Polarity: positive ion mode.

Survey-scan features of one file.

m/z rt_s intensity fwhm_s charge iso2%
159.076 453 4.1e3 2 - -
377.181 454 4.5e3 3 - -
445.335 454 3.8e3 41 - -
484.469 454 3.8e3 3 - -
354.297 454 1.3e4 3 1 -
633.518 454 6.4e3 4 1 -
398.261 454 3.4e3 3 - -
802.532 455 2.1e4 4 - -
687.389 455 1.5e4 2 1 43
627.532 455 1.2e4 50 1 -
259.206 455 9.7e3 4 - -
411.182 455 8.6e3 5 1 -
603.532 455 8.6e3 52 - -
203.179 455 7.6e3 3 - -
131.085 455 6.3e3 3 - -
850.547 455 6.1e3 3 1 -
105.069 455 4.8e3 3 - -
218.154 455 4.1e3 3 - -
167.107 455 4.1e3 4 - -
189.124 455 4.1e3 3 - -
175.148 455 3.8e3 2 - -
828.545 455 2.4e4 4 1 -
669.414 455 1.9e4 5 1 9
687.385 455 1.6e4 3 1 41
766.569 455 1.5e4 4 1 -
306.572 455 1.5e4 2 - -
207.137 455 1.4e4 3 1 -
675.431 455 1.3e4 3 1 -
754.530 455 1.3e4 3 1 -
778.532 455 1.1e4 4 1 -
417.199 455 1.1e4 3 1 -
792.581 455 1.1e4 4 - -
788.621 455 7.8e3 40 1 -
752.523 455 7.8e3 7 - -
794.580 455 7.4e3 2 - -
365.164 455 7.4e3 3 - -
128.062 455 7.1e3 3 - -
803.521 455 6.9e3 4 - -
135.117 455 6.5e3 4 - -
115.054 455 6.3e3 3 - -
249.185 455 6.3e3 2 - -
848.541 455 6.2e3 3 - -
177.164 455 6.1e3 3 - -
770.608 455 5.9e3 26 - -
755.370 455 5.6e3 4 1 80
577.519 455 5.4e3 31 - -
171.116 455 5.2e3 3 - -
121.101 455 5.1e3 3 - -
209.153 455 4.9e3 3 - -
191.179 455 4.6e3 3 - -
346.271 455 4.5e3 3 - -
725.830 455 4.4e3 3 - -
835.663 455 4.3e3 3 - -
629.544 455 4.1e3 23 - -
163.148 455 3.9e3 4 - -
137.132 455 3.9e3 3 - -
147.116 455 3.9e3 3 - -
161.096 455 3.8e3 3 - -
745.594 455 3.8e3 56 - -
734.379 455 3.6e3 3 - -
145.101 455 3.5e3 3 - -
129.069 455 3.3e3 4 - -
117.069 455 3.2e3 4 - -
740.552 455 3.1e3 3 - -
359.166 455 2.1e4 4 1 -
768.583 455 1.2e4 5 1 -
605.548 455 1.2e4 67 1 -
811.662 455 9.6e3 10 1 -
245.224 455 7.5e3 3 - -
261.130 455 7.0e3 26 - -
249.181 455 6.3e3 3 - -
793.555 455 5.5e3 3 - -
485.184 455 5.4e3 4 1 -
91.054 455 4.7e3 3 - -
471.331 455 4.3e3 20 - -
193.122 455 4.2e3 3 - -
151.149 455 4.2e3 4 - -
119.084 455 3.8e3 3 - -
575.497 455 3.8e3 15 - -
728.551 455 3.4e3 3 - -
429.158 455 3.3e3 4 - -
414.270 455 3.2e3 4 - -
755.378 456 4.9e3 4 1 92
762.603 456 4.8e3 48 - -
813.680 456 4.1e3 26 1 -
604.534 456 3.7e3 15 - -
515.357 456 3.4e3 34 - -
371.764 456 3.6e3 11 - -
171.141 457 3.8e3 3 - -
425.287 457 1.6e4 3 1 -
383.278 457 5.0e3 16 - -
560.409 458 3.5e3 10 - -
343.788 458 7.8e3 52 - -
428.328 458 6.0e3 8 - -
472.356 458 4.0e3 4 1 -
149.084 458 5.5e3 4 - -
394.333 458 3.5e3 4 1 -
189.111 458 3.1e3 3 - -
215.093 459 5.0e3 71 - -
247.167 459 4.1e3 3 - -
109.075 459 3.6e3 53 - -
111.091 459 3.4e3 36 - -
387.180 459 1.7e4 4 1 -
369.209 459 1.2e4 2 1 -
229.142 459 6.5e3 5 - -
313.252 459 7.0e3 3 1 -
471.330 460 4.2e3 6 - -
546.485 461 9.0e3 8 1 -
757.541 461 7.3e3 5 - -
746.596 461 5.8e3 48 - -
320.194 461 5.0e3 4 - -
221.224 461 4.8e3 2 - -
135.116 461 4.6e3 3 - -
689.405 461 3.8e3 4 - -
543.479 461 3.6e3 3 - -
575.506 461 3.4e3 2 - -
824.534 461 3.3e3 4 - -
349.273 461 2.4e4 3 1 -
792.584 461 2.3e4 3 - -
335.165 461 2.2e4 4 1 -
833.643 461 2.0e4 4 - -
790.559 461 1.6e4 4 1 -
666.479 461 1.5e4 3 1 -
834.596 461 1.4e4 4 - -
465.236 461 1.3e4 3 1 -
707.374 461 1.3e4 3 - -
175.148 461 1.1e4 3 - -
764.547 461 1.0e4 3 1 -
443.251 461 9.5e3 48 - -
161.132 461 9.2e3 3 - -
437.192 461 9.0e3 6 - -
189.164 461 8.6e3 3 - -
744.590 461 8.5e3 34 - -
344.241 461 8.4e3 4 1 -
403.280 461 8.0e3 3 - -
782.846 461 7.9e3 3 - -
147.117 461 7.5e3 3 - -
133.100 461 6.8e3 2 - -
360.222 461 6.8e3 4 - -
163.148 461 6.3e3 3 - -
341.162 461 6.2e3 4 - -
740.553 461 5.8e3 3 - -
709.374 461 5.2e3 2 1 -
711.543 461 4.7e3 3 1 -
165.126 461 4.7e3 3 - -
119.084 461 4.4e3 3 - -
812.657 461 4.4e3 7 - -
721.469 461 4.4e3 3 - -
723.496 461 4.3e3 3 - -
109.100 461 3.9e3 2 - -
604.537 461 3.8e3 11 - -
858.593 461 3.7e3 4 - -
775.356 461 3.6e3 3 1 50
121.100 461 3.6e3 3 - -
689.395 461 3.3e3 3 - -
896.527 461 3.3e3 4 - -
321.226 461 3.3e3 4 - -
757.385 461 3.3e3 3 - -
438.296 461 3.2e3 3 - -
774.546 461 3.1e3 4 - -
413.266 461 2.1e4 21 1 -
725.830 461 2.1e4 3 1 -
393.198 461 1.8e4 3 1 -
854.560 461 1.4e4 4 1 30
848.535 461 1.4e4 4 1 -
794.576 461 1.4e4 3 1 -
752.521 461 1.3e4 3 1 -
741.534 461 1.3e4 4 1 25
639.388 461 1.1e4 4 1 48
816.583 461 1.0e4 4 1 -
835.658 461 8.7e3 3 - -
796.516 461 8.1e3 5 - -
193.160 461 7.8e3 3 - -
149.132 461 7.4e3 2 - -
818.593 461 7.0e3 4 1 -
207.174 461 6.8e3 3 1 -
179.142 461 6.4e3 3 - -
876.569 461 6.0e3 3 1 35
481.267 461 5.9e3 3 1 -
724.519 461 5.7e3 21 - -
303.218 461 5.6e3 4 1 -
780.831 461 5.4e3 3 - -
711.533 461 5.2e3 4 1 -
437.301 461 5.0e3 20 - -
105.069 461 4.7e3 3 - -
165.123 461 4.5e3 3 - -
459.284 461 4.2e3 17 - -
941.603 461 4.1e3 3 1 55
836.651 461 3.7e3 3 - -
613.480 461 3.6e3 15 - -
91.054 461 3.6e3 3 - -
622.431 461 3.2e3 3 - -
774.535 461 3.2e3 6 - -
361.235 462 1.8e4 59 - -
850.549 462 1.5e4 4 1 15
793.553 462 1.4e4 3 - -
461.185 462 9.5e3 3 1 -
728.553 462 7.3e3 4 - -
872.532 462 7.0e3 4 1 -
874.545 462 4.9e3 4 - -
820.519 462 4.1e3 4 1 94
334.163 462 4.0e3 4 - -
473.142 462 3.8e3 3 - -
798.517 462 4.7e3 4 - -
400.304 462 4.5e3 10 - -
865.513 462 3.1e3 8 - -
218.151 462 4.1e3 7 - -
362.238 462 3.9e3 46 - -
182.961 463 4.2e3 46 - -
713.440 464 4.5e3 26 1 -
313.271 464 6.4e3 4 - -
133.063 464 3.7e3 9 - -
229.139 465 6.5e3 6 - -
460.268 466 4.1e3 2 - -
515.359 466 3.5e3 10 - -
909.537 467 3.3e3 15 - -
909.546 467 3.1e3 3 - -
709.490 467 5.1e3 14 - -
283.227 467 4.5e3 2 - -
229.139 468 8.0e3 3 - -
384.306 468 4.2e3 10 - -
666.471 468 5.5e3 3 - -
150.103 468 4.4e3 13 - -
770.598 468 4.2e3 2 - -
604.427 468 3.2e3 5 - -
331.262 468 1.0e4 3 1 -
428.334 468 8.9e3 5 - -
460.267 468 4.4e3 4 - -
378.297 468 4.1e3 3 - -
247.163 468 3.9e3 2 - -
825.473 468 3.1e3 6 - -
604.435 468 3.1e3 3 - -
375.225 469 6.5e3 3 1 -
400.299 469 5.3e3 7 - -
460.274 469 4.3e3 7 - -
284.910 469 3.8e3 14 - -
165.990 470 1.1e4 102 - -
220.026 470 3.7e3 3 - -
91.008 470 3.7e3 23 - -
167.988 470 5.3e3 80 - -
69.995 470 4.2e3 23 - -
471.327 470 4.2e3 9 - -
308.265 471 1.4e4 3 - -
351.226 471 1.3e4 3 1 -
752.516 471 7.1e3 3 - -
248.059 471 3.4e3 4 - -
515.351 471 3.1e3 7 - -
196.314 471 7.1e3 78 - -
345.207 471 5.7e3 2 - -
366.189 471 3.4e3 2 - -
419.213 471 3.4e3 3 - -
289.250 471 6.7e3 3 - -
854.568 471 4.8e3 6 - -
220.023 472 3.8e3 5 - -
426.299 472 3.1e3 3 - -
382.328 472 1.1e4 4 1 -
794.585 472 4.8e3 5 - -
730.526 472 3.6e3 43 - -
559.132 472 1.0e4 3 1 34
605.552 472 6.1e3 3 - -
355.069 472 3.9e3 3 - -
99.513 473 1.3e4 25 - -
460.275 473 4.2e3 1 1 -
713.448 473 3.9e3 2 - -
218.151 473 3.7e3 3 - -
100.511 473 5.7e3 25 - -
98.962 474 1.9e4 24 - -
811.661 474 7.4e3 20 - -
757.544 474 4.8e3 3 - -
471.334 474 3.7e3 3 - -
91.506 474 1.7e4 24 - -
100.957 474 7.5e3 25 - -
811.668 474 7.1e3 2 - -
111.021 474 4.9e3 10 - -
560.408 474 4.5e3 6 - -
825.478 474 4.1e3 28 1 33
354.284 475 6.2e3 19 - -
145.954 475 4.4e3 16 - -
400.300 475 3.7e3 2 - -
284.913 475 3.4e3 3 - -
89.507 475 3.2e3 39 - -
140.998 475 1.4e4 164 - -
384.308 475 4.3e3 11 - -
142.989 475 6.0e3 21 - -
247.163 475 4.4e3 4 - -
229.142 476 8.6e3 6 - -
247.167 476 4.8e3 3 - -
282.277 476 3.3e3 3 - -
184.986 476 1.6e4 33 - -
111.091 476 5.3e3 5 - -
604.436 476 3.9e3 33 - -
812.671 476 3.6e3 3 - -
284.910 476 3.4e3 5 - -
709.495 476 4.8e3 11 - -
236.070 477 5.8e3 7 - -
560.415 477 4.7e3 15 - -
428.334 477 1.0e4 14 - -
516.383 477 6.3e3 13 1 -
445.333 477 4.4e3 22 - -
515.358 477 3.5e3 8 - -
404.313 477 5.4e3 3 - -
667.558 478 8.3e3 3 1 -
177.112 478 3.2e3 8 - -
261.130 478 8.2e3 23 - -
667.550 478 6.9e3 4 1 -
666.478 478 6.2e3 10 - -
220.023 478 3.8e3 4 - -
186.981 478 6.4e3 24 - -
282.277 479 3.2e3 4 - -
143.959 479 9.8e3 25 - -
752.528 479 6.0e3 4 - -
370.328 479 5.4e3 3 - -
813.676 479 3.6e3 9 - -
408.339 479 3.8e3 2 - -
248.059 480 3.4e3 2 - -
377.240 480 6.5e3 3 1 -
850.548 480 3.6e3 12 - -
332.332 480 1.6e4 2 - -
389.200 480 1.1e4 2 1 22
310.307 480 9.1e3 2 - -
241.883 480 8.3e3 2 - -
453.168 480 4.4e3 2 - -
513.218 480 4.2e3 2 - -
333.278 481 1.1e4 3 1 -
360.322 481 3.5e3 5 - -
422.302 481 1.0e4 5 1 -
460.269 481 4.5e3 14 - -
466.532 481 3.6e3 3 - -
360.327 481 4.1e3 3 - -
406.537 481 4.1e3 3 - -
603.535 481 3.7e3 10 - -
321.315 481 3.2e3 6 - -
752.520 482 6.0e3 2 - -
560.408 482 5.0e3 5 - -
471.334 482 4.1e3 2 - -
111.092 483 4.9e3 2 - -
145.953 483 3.5e3 9 - -
184.074 484 1.4e4 54 - -
337.103 484 5.2e3 40 - -
793.572 484 4.0e3 7 - -
709.487 484 3.8e3 8 - -
770.609 484 5.3e3 21 - -
865.519 484 4.7e3 23 - -
867.535 485 5.6e3 36 - -
104.107 485 3.7e3 29 - -
395.220 485 1.8e4 3 1 38
199.188 485 9.4e3 108 - -
811.604 485 6.4e3 2 - -
393.215 485 4.1e3 3 - -
605.553 485 3.6e3 8 - -
706.583 486 3.5e3 9 - -
709.497 486 3.4e3 2 - -
702.561 486 8.0e3 17 - -
218.151 486 3.9e3 8 - -
220.026 487 4.6e3 3 - -
748.523 487 3.7e3 13 - -
471.328 487 3.9e3 13 - -
515.359 487 3.3e3 12 - -
701.556 488 1.9e4 16 - -
798.518 488 5.0e3 21 - -
865.518 488 4.0e3 12 - -
218.148 488 3.8e3 3 - -
681.575 488 1.5e4 3 1 -
339.285 488 4.9e3 2 - -
849.535 488 4.2e3 5 - -
797.516 488 3.9e3 19 - -
639.494 488 3.8e3 16 1 -
248.059 488 3.5e3 2 - -
643.256 488 3.3e3 12 1 -
625.390 488 1.9e4 40 - -
380.210 488 1.7e4 4 - -
850.550 488 1.4e4 3 1 20
794.578 488 1.2e4 4 1 -
803.522 488 1.1e4 3 - -
811.597 488 9.4e3 8 - -
764.547 488 8.2e3 3 1 -
382.205 488 6.7e3 4 - -
740.551 488 6.5e3 3 - -
780.832 488 5.6e3 2 - -
327.225 488 5.6e3 3 - -
305.156 488 5.2e3 95 - -
414.268 488 5.0e3 7 - -
341.177 488 4.7e3 4 - -
283.261 488 4.5e3 3 - -
788.558 488 4.3e3 2 - -
820.519 488 4.1e3 25 1 -
822.529 488 3.5e3 8 1 85
844.582 488 3.3e3 7 - -
721.472 488 3.2e3 3 - -
792.580 489 2.2e4 3 - -
725.830 489 1.6e4 2 1 -
854.560 489 1.4e4 3 1 -
790.564 489 1.4e4 3 1 -
752.519 489 1.3e4 6 1 -
848.535 489 1.1e4 4 1 -
666.477 489 1.1e4 6 1 -
816.582 489 1.0e4 3 1 -
301.074 489 1.0e4 10 - -
782.848 489 9.6e3 3 - -
856.574 489 7.1e3 4 1 -
